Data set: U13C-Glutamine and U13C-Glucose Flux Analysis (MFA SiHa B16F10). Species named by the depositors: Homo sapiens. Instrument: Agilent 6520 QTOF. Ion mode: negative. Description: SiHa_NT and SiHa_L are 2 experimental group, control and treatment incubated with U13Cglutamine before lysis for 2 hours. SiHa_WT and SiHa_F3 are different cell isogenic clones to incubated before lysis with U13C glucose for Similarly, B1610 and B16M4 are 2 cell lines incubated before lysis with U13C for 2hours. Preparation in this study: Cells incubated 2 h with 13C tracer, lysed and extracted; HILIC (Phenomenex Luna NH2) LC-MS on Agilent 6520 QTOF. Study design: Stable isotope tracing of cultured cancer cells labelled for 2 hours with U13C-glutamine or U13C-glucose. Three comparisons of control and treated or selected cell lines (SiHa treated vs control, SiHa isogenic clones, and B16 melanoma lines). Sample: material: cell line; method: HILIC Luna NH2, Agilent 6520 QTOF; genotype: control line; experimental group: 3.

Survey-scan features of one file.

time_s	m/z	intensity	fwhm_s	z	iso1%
609	176.041	1.2e3	26	-	-
609	329.095	1.1e3	20	-	-
609	439.159	1.1e3	6	-	-
610	288.985	2.6e3	19	-	-
610	419.088	1.6e3	20	-	-
610	405.068	1.3e3	20	-	-
610	278.068	1.2e3	21	-	-
611	291.996	3.4e3	19	-	-
611	1010.027	2.0e3	17	-	-
611	408.079	1.5e3	21	-	-
611	446.146	1.2e3	14	-	-
611	290.994	1.1e3	11	-	-
612	334.056	2.4e3	20	-	-
613	318.132	1.8e3	9	-	-
615	180.064	1.5e3	9	-	-
615	289.056	1.1e3	8	-	-
616	217.032	2.8e3	7	-	-
616	276.060	2.4e3	19	-	-
616	391.112	1.3e3	9	-	-
616	444.201	1.2e3	10	-	-
616	549.176	1.0e3	13	-	-
617	452.176	3.0e3	23	-	-
617	558.356	1.3e3	20	-	-
618	88.040	3.8e3	19	-	-
618	216.085	3.6e3	16	-	-
618	304.064	2.2e3	22	-	-
618	144.031	1.6e3	19	-	-
618	213.025	1.1e3	23	-	-
618	356.104	1.0e3	9	-	-
619	445.198	2.9e3	10	-	-
619	227.200	1.5e3	13	-	-
621	255.233	3.2e3	93	-	-
621	439.166	2.0e3	18	1	47
622	400.054	3.0e3	15	1	28
622	804.597	2.9e3	34	-	-
622	806.593	1.6e3	26	-	-
622	356.106	1.2e3	21	-	-
624	134.047	2.3e3	38	-	-
624	164.037	1.3e3	37	-	-
625	130.086	1.9e3	61	-	-
625	180.066	1.3e3	35	-	-
625	805.610	1.3e3	42	-	-
627	287.142	3.8e3	15	2	32
627	417.073	1.2e3	14	-	-
627	347.091	1.1e3	5	-	-
628	144.064	1.3e3	17	-	-
628	232.924	1.2e3	11	-	-
629	208.934	1.9e3	20	-	-
629	120.040	1.5e3	19	-	-
630	274.050	2.0e3	27	-	-
630	137.035	2.0e3	37	-	-
630	217.083	2.0e3	20	-	-
630	391.108	1.3e3	23	-	-
630	329.091	1.1e3	17	-	-
631	275.106	1.0e3	33	-	-
631	288.132	1.0e3	4	-	-
632	325.032	1.7e3	20	-	-
632	830.623	1.1e3	28	-	-
633	331.110	2.2e3	22	-	-
633	223.049	1.5e3	22	-	-
633	288.066	1.4e3	26	-	-
633	389.122	1.3e3	9	-	-
633	388.135	1.2e3	6	-	-
633	392.290	1.1e3	44	-	-
634	804.608	2.5e3	22	-	-
634	272.006	2.0e3	21	-	-
634	140.018	1.1e3	9	-	-
635	173.957	1.7e3	48	-	-
636	999.920	1.2e3	38	-	-
638	147.049	1.9e3	25	-	-
638	832.610	1.5e3	43	-	-
639	157.123	1.6e3	136	-	-
639	143.107	1.3e3	45	-	-
640	116.035	3.1e3	24	-	-
640	234.006	1.4e3	7	-	-
641	148.052	3.3e3	24	-	-
641	204.005	1.4e3	15	-	-
641	819.596	1.3e3	49	-	-
641	296.064	1.2e3	10	-	-
641	171.138	1.1e3	60	-	-
641	233.000	1.0e3	20	-	-
642	116.070	2.2e3	78	-	-
642	273.996	1.3e3	11	-	-
642	122.967	1.1e3	18	-	-
642	134.972	1.0e3	21	-	-
643	227.202	1.4e3	51	-	-
643	265.149	1.0e3	9	-	-
644	174.954	1.6e3	35	-	-
645	152.938	2.0e3	29	-	-
645	136.936	1.9e3	46	-	-
645	176.928	1.2e3	28	-	-
646	246.897	1.6e3	13	-	-
646	195.042	1.3e3	37	-	-
647	156.953	1.7e3	21	-	-
647	228.931	1.4e3	17	-	-
647	254.904	1.1e3	5	-	-
648	74.025	3.4e3	29	-	-
648	294.901	1.8e3	18	-	-
648	230.916	1.4e3	28	-	-
649	188.939	3.7e3	20	-	-
649	999.922	1.4e3	17	-	-
649	138.942	1.2e3	12	-	-
649	336.903	1.1e3	24	-	-
650	236.064	3.0e3	56	-	-
650	98.952	1.3e3	17	-	-
650	354.856	1.1e3	19	-	-
650	334.897	1.0e3	21	-	-
651	352.859	1.6e3	27	-	-
652	168.027	1.8e3	21	-	-
652	222.934	1.6e3	19	-	-
652	358.887	1.2e3	15	-	-
653	232.923	3.4e3	28	1	20
653	198.965	3.3e3	28	-	-
653	272.111	1.3e3	21	-	-
654	232.925	3.2e3	15	-	-
654	257.045	2.2e3	18	-	-
654	228.049	1.3e3	24	-	-
654	310.932	1.3e3	16	-	-
655	247.036	3.6e3	9	-	-
655	249.032	1.7e3	11	-	-
655	340.049	1.7e3	29	-	-
655	208.932	1.3e3	11	-	-
655	164.975	1.1e3	14	-	-
656	90.019	1.3e3	16	-	-
656	208.071	1.2e3	10	-	-
656	238.960	1.1e3	27	-	-
657	174.045	1.3e3	10	-	-
658	258.048	2.4e3	38	-	-
658	215.035	1.3e3	8	-	-
658	289.066	1.2e3	14	-	-
658	275.108	1.2e3	15	-	-
660	320.973	2.2e3	64	-	-
660	344.936	1.4e3	14	-	-
660	339.046	1.3e3	36	-	-
660	336.962	1.0e3	8	-	-
661	255.234	2.3e3	10	-	-
661	156.028	1.8e3	77	-	-
661	89.024	1.3e3	15	-	-
661	635.207	1.3e3	14	-	-
661	92.035	1.2e3	38	-	-
662	304.938	2.2e3	142	-	-
662	392.935	1.4e3	21	-	-
663	358.942	3.2e3	15	-	-
663	274.126	2.7e3	17	-	-
663	330.991	1.1e3	17	-	-
664	568.882	1.2e3	12	-	-
665	386.942	2.8e3	57	-	-
665	650.877	1.4e3	10	-	-
665	402.976	1.4e3	11	-	-
665	622.895	1.1e3	10	-	-
665	546.894	1.1e3	21	-	-
666	216.019	2.3e3	22	-	-
666	604.924	1.7e3	9	-	-
666	222.936	1.5e3	38	-	-
666	652.874	1.4e3	9	-	-
666	388.940	1.1e3	32	-	-
667	468.943	2.3e3	22	-	-
667	422.054	1.1e3	38	-	-
667	648.903	1.1e3	16	-	-
668	471.030	1.2e3	10	-	-
669	434.948	3.6e3	40	-	-
669	686.908	1.3e3	15	-	-
669	178.982	1.3e3	33	-	-
670	462.929	1.4e3	61	-	-
670	816.860	1.3e3	12	-	-
670	120.036	1.2e3	30	-	-
670	958.955	1.2e3	10	-	-
671	474.938	1.1e3	7	-	-
672	632.944	2.7e3	16	-	-
672	604.938	2.4e3	18	-	-
672	544.922	1.7e3	16	-	-
673	402.983	1.7e3	78	-	-
673	289.065	1.4e3	7	-	-
674	146.032	3.1e3	6	-	-
674	732.882	1.7e3	18	-	-
674	690.985	1.5e3	13	-	-
674	470.942	1.2e3	34	-	-
675	236.069	1.7e3	23	-	-
675	489.286	1.4e3	5	-	-
675	798.918	1.3e3	9	-	-
675	447.267	1.2e3	8	-	-
676	626.916	2.0e3	23	-	-
676	600.241	1.4e3	26	-	-
677	139.043	3.5e3	28	-	-
677	628.895	2.0e3	49	-	-
677	505.995	1.5e3	23	-	-
677	796.992	1.5e3	7	-	-
677	880.021	1.4e3	70	-	-
677	528.964	1.4e3	31	-	-
677	652.892	1.2e3	16	-	-
677	339.052	1.1e3	9	-	-
677	320.083	1.1e3	11	-	-
677	484.077	1.0e3	6	-	-
678	247.984	1.4e3	31	-	-
678	712.926	1.2e3	14	-	-
678	576.993	1.2e3	7	-	-
678	473.280	1.1e3	8	-	-
679	402.986	1.8e3	17	-	-
679	711.905	1.1e3	24	-	-
679	120.030	1.1e3	9	-	-
679	212.083	1.0e3	13	-	-
680	406.159	3.3e3	74	-	-
680	291.103	2.4e3	13	-	-
680	321.132	2.3e3	17	-	-
680	796.944	1.9e3	6	-	-
680	607.370	1.2e3	9	-	-
680	217.030	1.2e3	11	-	-
680	838.864	1.1e3	10	-	-
681	586.995	3.6e3	70	-	-
681	494.304	2.1e3	10	-	-
681	220.065	1.8e3	48	-	-
681	489.294	1.7e3	5	-	-
681	289.068	1.6e3	20	-	-
681	610.958	1.6e3	24	-	-
681	238.079	1.3e3	23	-	-
681	546.910	1.3e3	11	-	-
681	645.359	1.0e3	10	-	-
682	468.943	2.0e3	6	-	-
682	234.079	1.5e3	13	-	-
682	786.893	1.3e3	7	-	-
682	896.879	1.2e3	15	-	-
682	474.272	1.1e3	38	-	-
683	492.289	1.4e3	14	-	-
683	291.009	1.3e3	20	-	-
683	568.889	1.2e3	10	-	-
683	299.103	1.2e3	14	-	-
683	507.298	1.1e3	12	-	-
683	821.977	1.1e3	4	-	-
683	545.298	1.0e3	10	-	-
684	329.987	2.3e3	47	-	-
684	692.954	2.1e3	27	-	-
684	211.068	1.9e3	28	-	-
684	519.325	1.7e3	17	-	-
684	406.243	1.4e3	7	-	-
684	484.085	1.4e3	21	-	-
684	730.898	1.3e3	17	-	-
684	561.341	1.2e3	8	-	-
684	682.941	1.2e3	6	-	-
684	768.549	1.2e3	49	-	-
684	335.146	1.1e3	11	-	-
684	852.875	1.0e3	51	-	-
685	208.071	2.5e3	54	-	-
685	220.063	1.8e3	9	-	-
685	270.102	1.7e3	35	-	-
685	503.287	1.3e3	10	-	-
685	402.083	1.3e3	24	-	-
685	898.860	1.3e3	4	-	-
685	198.082	1.3e3	21	-	-
685	617.358	1.1e3	21	-	-
685	363.208	1.1e3	5	-	-
686	346.018	3.4e3	98	-	-
686	177.036	3.2e3	37	-	-
686	277.122	2.8e3	44	-	-
686	291.099	2.6e3	7	-	-
686	389.032	2.5e3	16	-	-
686	806.979	2.1e3	83	-	-
686	544.930	1.8e3	13	-	-
686	318.147	1.4e3	20	-	-
686	672.948	1.4e3	18	-	-
686	402.089	1.2e3	11	-	-
686	517.295	1.2e3	17	-	-
686	770.875	1.2e3	11	-	-
686	508.286	1.0e3	11	-	-
687	526.980	3.5e3	75	-	-
687	608.980	2.6e3	63	-	-
687	202.052	2.2e3	50	-	-
687	690.977	2.0e3	12	1	63
687	307.115	2.0e3	28	-	-
687	878.946	1.5e3	17	-	-
687	544.107	1.4e3	26	-	-
687	860.978	1.4e3	7	-	-
687	364.980	1.3e3	34	-	-
687	435.267	1.3e3	7	-	-
687	552.936	1.3e3	27	-	-
687	818.904	1.1e3	21	-	-
687	353.146	1.1e3	6	-	-
687	172.108	1.1e3	13	-	-
688	118.969	3.0e3	76	-	-
688	200.054	2.5e3	57	-	-
688	720.943	1.9e3	58	-	-
688	926.957	1.7e3	51	-	-
688	708.913	1.5e3	8	1	61
688	768.915	1.5e3	21	-	-
688	643.367	1.4e3	8	-	-
688	209.073	1.3e3	17	-	-
688	884.943	1.3e3	12	-	-
688	446.974	1.3e3	25	-	-
688	396.970	1.2e3	21	-	-
688	531.292	1.2e3	18	-	-
688	359.118	1.2e3	17	-	-
688	446.252	1.1e3	17	-	-
688	120.033	1.1e3	9	-	-
689	380.105	3.4e3	20	-	-
689	599.232	2.6e3	78	-	-
689	519.329	2.1e3	12	-	-
689	404.231	1.9e3	27	-	-
689	172.022	1.9e3	50	-	-
689	982.978	1.3e3	21	-	-
689	462.269	1.3e3	10	-	-
689	648.915	1.3e3	6	-	-
689	560.972	1.3e3	9	-	-
689	515.289	1.2e3	48	-	-
689	529.292	1.2e3	6	-	-
689	505.291	1.1e3	7	-	-
690	774.961	3.2e3	60	-	-
690	174.056	3.1e3	44	-	-
690	235.181	2.2e3	98	-	-
690	626.919	2.0e3	10	-	-
690	320.083	1.7e3	14	-	-
690	650.887	1.6e3	11	-	-
690	261.126	1.3e3	24	-	-
690	748.918	1.0e3	7	-	-
690	522.305	1.0e3	9	-	-
691	291.102	2.5e3	33	-	-
691	462.108	2.4e3	24	-	-
691	739.994	2.1e3	60	-	-
691	389.307	1.8e3	65	-	-
691	884.947	1.6e3	30	-	-
691	484.985	1.4e3	28	-	-
691	320.163	1.4e3	29	-	-
691	576.993	1.3e3	13	-	-
691	543.302	1.0e3	16	-	-
692	668.995	2.7e3	58	-	-
692	373.011	2.6e3	53	-	-
692	382.198	1.8e3	13	-	-
692	234.082	1.4e3	13	-	-
692	630.941	1.2e3	4	-	-
692	539.315	1.2e3	11	-	-
692	845.951	1.1e3	16	-	-
692	262.074	1.1e3	16	-	-
692	557.300	1.0e3	27	-	-
693	449.283	2.6e3	45	1	47
693	392.287	1.8e3	8	-	-
693	938.968	1.8e3	49	-	-
693	466.177	1.8e3	75	-	-
693	693.948	1.2e3	26	-	-
693	335.142	1.1e3	8	-	-
694	377.188	2.3e3	24	-	-
694	171.027	1.4e3	49	-	-
694	478.972	1.3e3	68	-	-
694	868.903	1.3e3	35	-	-
694	364.977	1.2e3	34	-	-
694	984.970	1.1e3	30	-	-
694	1008.951	1.0e3	21	-	-
695	591.015	3.7e3	65	-	-
695	814.890	2.0e3	64	-	-
695	622.904	1.6e3	23	-	-
695	477.288	1.6e3	23	-	-
695	763.949	1.2e3	29	-	-
695	572.920	1.2e3	5	-	-
695	634.932	1.2e3	30	-	-
695	735.378	1.2e3	15	-	-
695	673.382	1.2e3	9	-	-
695	609.356	1.1e3	21	-	-
695	396.186	1.0e3	28	-	-
696	762.957	3.7e3	70	-	-
696	792.903	3.5e3	66	-	-
696	248.976	2.6e3	8	-	-
696	535.318	1.4e3	19	-	-
696	752.892	1.3e3	14	-	-
696	194.058	1.2e3	26	-	-
696	488.262	1.1e3	23	-	-
696	775.954	1.1e3	33	-	-
696	339.048	1.1e3	21	-	-
697	257.047	3.8e3	50	-	-
697	874.904	2.7e3	64	1	52
697	389.029	2.6e3	66	-	-
697	860.963	1.7e3	14	-	-
697	938.958	1.6e3	38	-	-
697	712.936	1.6e3	28	-	-
697	382.202	1.5e3	14	-	-
697	505.301	1.3e3	9	-	-
697	599.945	1.2e3	36	-	-
697	561.337	1.2e3	11	-	-
697	812.895	1.1e3	12	-	-
698	956.941	3.0e3	26	-	-
698	734.879	2.2e3	96	-	-
698	473.283	1.5e3	36	-	-
698	600.233	1.4e3	36	-	-
698	699.392	1.4e3	9	-	-
698	496.278	1.1e3	27	-	-
698	777.919	1.1e3	6	-	-
698	857.953	1.1e3	17	-	-
699	657.996	3.1e3	63	-	-
699	844.958	2.9e3	61	-	-
699	797.014	2.6e3	13	-	-
699	856.963	2.5e3	58	-	-
699	716.928	2.3e3	54	-	-
699	802.946	1.9e3	60	-	-
699	291.008	1.7e3	35	-	-
699	533.984	1.6e3	91	3	63
699	406.244	1.6e3	10	-	-
699	705.977	1.6e3	24	-	-
699	607.375	1.6e3	31	-	-
699	551.320	1.5e3	31	-	-
699	610.952	1.5e3	10	-	-
699	553.035	1.4e3	47	-	-
699	1038.902	1.2e3	31	-	-
699	464.272	1.1e3	19	-	-
699	651.895	1.1e3	43	-	-
